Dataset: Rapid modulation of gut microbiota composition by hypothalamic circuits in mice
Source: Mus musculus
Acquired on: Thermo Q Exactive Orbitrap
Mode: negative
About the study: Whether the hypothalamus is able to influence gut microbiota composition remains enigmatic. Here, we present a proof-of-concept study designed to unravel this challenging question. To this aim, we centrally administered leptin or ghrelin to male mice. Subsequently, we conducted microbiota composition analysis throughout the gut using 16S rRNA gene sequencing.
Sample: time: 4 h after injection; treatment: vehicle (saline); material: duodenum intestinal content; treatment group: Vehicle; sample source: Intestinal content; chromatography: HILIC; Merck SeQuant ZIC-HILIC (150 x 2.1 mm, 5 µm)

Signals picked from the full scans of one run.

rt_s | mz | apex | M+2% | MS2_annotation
726 | 231.0183 | 2.4e6 | - |
726 | 137.0419 | 2.3e6 | - |
733 | 80.9753 | 1.5e6 | - |
736 | 219.0991 | 1.7e6 | - |
739 | 359.1685 | 1.3e6 | - |
742 | 91.0014 | 1.4e6 | - |
745 | 146.9671 | 1.2e6 | - |
749 | 61.9883 | 3.9e6 | - |
749 | 175.0733 | 2.4e6 | - |
755 | 174.0893 | 1.3e7 | - |
755 | 237.0843 | 1.4e6 | - |
765 | 214.0493 | 5.3e7 | 1 |
765 | 429.1045 | 2.2e6 | - | C10H27N2O12P2-
771 | 96.9705 | 4.7e6 | - |
771 | 549.1660 | 1.3e6 | - |
774 | 133.0155 | 2.8e7 | 1 |
774 | 89.0251 | 5.5e6 | - |
774 | 231.9319 | 2.0e6 | - |
774 | 273.0378 | 1.4e6 | - | C7H14O9P-
774 | 142.9762 | 9.8e5 | - |
774 | 245.9842 | 9.7e5 | - |
778 | 195.0517 | 2.7e6 | 2 |
778 | 112.0530 | 1.3e6 | - |
778 | 88.0411 | 9.1e5 | - |
781 | 91.0044 | 1.8e8 | - |
781 | 205.0835 | 1.5e6 | - |
784 | 80.9753 | 1.9e6 | - |
794 | 91.0044 | 2.4e8 | - |
794 | 92.0077 | 5.3e6 | - |
794 | 61.9883 | 4.6e6 | - |
794 | 80.9753 | 1.9e6 | - |
794 | 128.0366 | 1.9e6 | - |
797 | 130.0885 | 1.9e6 | - |
797 | 91.0071 | 1.4e6 | - |
797 | 111.0213 | 1.1e6 | - |
800 | 89.0251 | 5.3e6 | - |
803 | 91.0044 | 2.0e8 | - |
810 | 302.1013 | 6.1e7 | 2 |
810 | 242.0801 | 6.7e6 | - | C7H17NO6P-
810 | 559.2040 | 3.5e6 | - |
819 | 133.0155 | 1.6e7 | - |
822 | 195.0517 | 1.9e6 | - |
822 | 606.0739 | 9.7e5 | - |
829 | 61.9883 | 4.7e6 | - |
838 | 91.0044 | 2.0e8 | - |
838 | 191.0682 | 2.1e6 | - |
838 | 232.0942 | 8.9e5 | - |
842 | 231.9319 | 1.4e6 | - |
845 | 61.9883 | 5.2e6 | - |
845 | 146.9671 | 2.1e6 | - |
848 | 245.9842 | 1.1e6 | - |
851 | 92.0076 | 5.1e6 | - |
851 | 128.0366 | 2.9e6 | - |
861 | 93.0086 | 2.3e6 | - |
867 | 91.0044 | 2.2e8 | - |
877 | 228.0648 | 3.3e7 | 1 |
877 | 168.0441 | 4.7e6 | - |
877 | 411.1303 | 1.4e6 | - |
883 | 80.9752 | 1.3e6 | - |
886 | 91.0043 | 2.2e8 | - |
906 | 96.9609 | 7.2e6 | - |
906 | 194.9281 | 4.8e6 | - |
906 | 231.9319 | 1.6e6 | - |
909 | 80.9753 | 1.4e6 | - |
912 | 118.0523 | 1.3e6 | - |
915 | 91.0044 | 2.2e8 | - |
915 | 112.0529 | 4.8e6 | - |
918 | 61.9883 | 5.7e6 | - |
918 | 91.0014 | 1.7e6 | - |
941 | 61.9883 | 6.3e6 | - |
941 | 158.9796 | 1.0e6 | - |
957 | 146.9671 | 3.8e6 | - |
970 | 154.0633 | 1.6e7 | - |
970 | 163.0745 | 6.2e6 | - |
970 | 217.0582 | 2.0e6 | - |
973 | 61.9883 | 6.0e6 | - |
973 | 128.0366 | 2.3e6 | - |
979 | 91.0043 | 2.3e8 | 1 |
986 | 89.0251 | 5.1e6 | - |
992 | 173.1053 | 7.9e6 | - |
998 | 91.0043 | 2.1e8 | - |
1002 | 128.0366 | 2.0e6 | - |
1005 | 61.9883 | 5.7e6 | - |
1018 | 91.0018 | 1.7e6 | - |
1021 | 89.0251 | 4.9e6 | - |
1024 | 91.0044 | 2.3e8 | - |
1024 | 112.0530 | 3.5e6 | - |
1040 | 89.0251 | 6.1e6 | - |
1040 | 112.0529 | 3.0e6 | - |
1043 | 117.0207 | 2.2e7 | - |
1043 | 160.8432 | 1.0e7 | 95 |
1043 | 61.9883 | 8.0e6 | - |
1043 | 128.0366 | 6.4e6 | - |
1043 | 111.0213 | 6.1e6 | 3 |
1043 | 195.0517 | 5.3e6 | - |
1043 | 80.9753 | 4.8e6 | - |
1043 | 115.0050 | 3.4e6 | - |
1043 | 164.8371 | 3.1e6 | 10 |
1043 | 209.0673 | 2.7e6 | - |
1043 | 149.0465 | 1.8e6 | - |
1043 | 105.0205 | 1.6e6 | - |
1043 | 197.8086 | 1.5e6 | - |
1043 | 146.0293 | 1.3e6 | - |
1043 | 399.2753 | 1.3e6 | - |
1043 | 279.2328 | 1.0e6 | - |
1043 | 303.2329 | 1.0e6 | - |
1043 | 219.0150 | 9.9e5 | - |
1043 | 195.8115 | 9.8e5 | - |
1043 | 135.0326 | 9.0e5 | - |
1056 | 89.0251 | 5.2e6 | - |
1059 | 61.9883 | 6.5e6 | - |
1076 | 91.0043 | 2.1e8 | - |
1079 | 91.0016 | 1.6e6 | - |
1092 | 91.0043 | 2.1e8 | - |
1101 | 61.9883 | 6.2e6 | - |
1101 | 112.0530 | 2.0e6 | - |
1127 | 160.8431 | 3.1e6 | - |
1127 | 128.0366 | 1.2e6 | - |
1130 | 91.0044 | 2.1e8 | - |
1130 | 61.9883 | 5.9e6 | - |
1140 | 91.0044 | 2.1e8 | - |
1146 | 91.0043 | 2.1e8 | - |
1146 | 89.0251 | 5.4e6 | - |
1146 | 112.0529 | 1.6e6 | - |
1150 | 91.0016 | 1.4e6 | - |
1172 | 89.0251 | 5.5e6 | - |
1172 | 162.8402 | 4.0e6 | - |
1172 | 160.8431 | 3.6e6 | - |
1175 | 91.0044 | 2.1e8 | - |
1195 | 214.8806 | 2.9e6 | - |
1201 | 91.0044 | 2.1e8 | - |
1204 | 91.0073 | 1.6e6 | - |
1204 | 91.0015 | 1.4e6 | - |
1211 | 160.8431 | 4.4e6 | - |
1221 | 61.9883 | 5.6e6 | - |
1230 | 174.9570 | 2.9e6 | - |
1256 | 128.0366 | 1.1e6 | - |
1262 | 91.0044 | 2.1e8 | - |
1282 | 146.9672 | 8.3e6 | - |
1282 | 89.0251 | 5.0e6 | - |
1282 | 160.8431 | 3.9e6 | - |
1285 | 91.0043 | 2.1e8 | - |
1301 | 146.9672 | 8.4e6 | - |
1304 | 91.0044 | 2.1e8 | - |
1311 | 61.9883 | 5.7e6 | - |
1333 | 91.0044 | 2.1e8 | - |
1346 | 61.9883 | 5.7e6 | - |
1346 | 89.0251 | 4.9e6 | - |
1346 | 160.8431 | 4.1e6 | - |
1365 | 160.8431 | 4.0e6 | - |
1365 | 162.8402 | 3.8e6 | - |
1378 | 91.0043 | 2.1e8 | - |
1384 | 160.8431 | 3.7e6 | - |
1397 | 146.9672 | 9.2e6 | - |
1397 | 89.0251 | 5.0e6 | - |
1397 | 91.0014 | 1.6e6 | - |
1401 | 91.0044 | 2.1e8 | - |
1401 | 61.9883 | 5.8e6 | - |
1410 | 91.0044 | 1.9e8 | - |
1430 | 61.9883 | 5.9e6 | - |
1430 | 243.8993 | 2.0e6 | - |
1449 | 89.0251 | 4.7e6 | - |
1455 | 91.0044 | 2.1e8 | 1 |
1475 | 91.0044 | 2.0e8 | - |
1478 | 160.8431 | 3.5e6 | - |
1478 | 162.8402 | 3.3e6 | - |
1491 | 91.0017 | 1.4e6 | - |
1494 | 160.8431 | 3.8e6 | - |
1500 | 91.0044 | 2.0e8 | - |
1507 | 61.9883 | 6.5e6 | - |
1507 | 89.0251 | 4.2e6 | - |
1519 | 61.9882 | 6.2e6 | - |
1519 | 89.0251 | 4.0e6 | - |
1526 | 91.0013 | 1.4e6 | - |
1555 | 160.8431 | 5.6e6 | - |
1555 | 216.8772 | 2.1e6 | - |
1555 | 164.8371 | 1.7e6 | - |
1555 | 185.8665 | 9.0e5 | - |
1558 | 187.8619 | 1.4e7 | - |
1558 | 189.8589 | 9.0e6 | - |
1558 | 214.8806 | 7.3e6 | - |
1561 | 241.8992 | 1.4e6 | - |
1564 | 146.9672 | 1.1e7 | - |
1564 | 91.0012 | 1.1e6 | - |
1571 | 91.0044 | 1.8e8 | - |
1580 | 191.8559 | 1.4e6 | - |
1580 | 129.9770 | 9.5e5 | - |
1584 | 61.9884 | 6.5e6 | - |
1587 | 159.8797 | 1.1e6 | - |
1590 | 91.0043 | 1.9e8 | - |
1590 | 93.0086 | 1.9e6 | - |
1609 | 91.0043 | 1.8e8 | - |
1613 | 146.9672 | 1.1e7 | - |
1622 | 91.0044 | 1.7e8 | - |
1622 | 164.8371 | 1.9e6 | - |
1641 | 91.0044 | 1.7e8 | - |
1641 | 146.9672 | 1.1e7 | - |
1661 | 164.8371 | 2.1e6 | - |
1673 | 91.0043 | 1.6e8 | - |
1677 | 146.9672 | 1.1e7 | - |
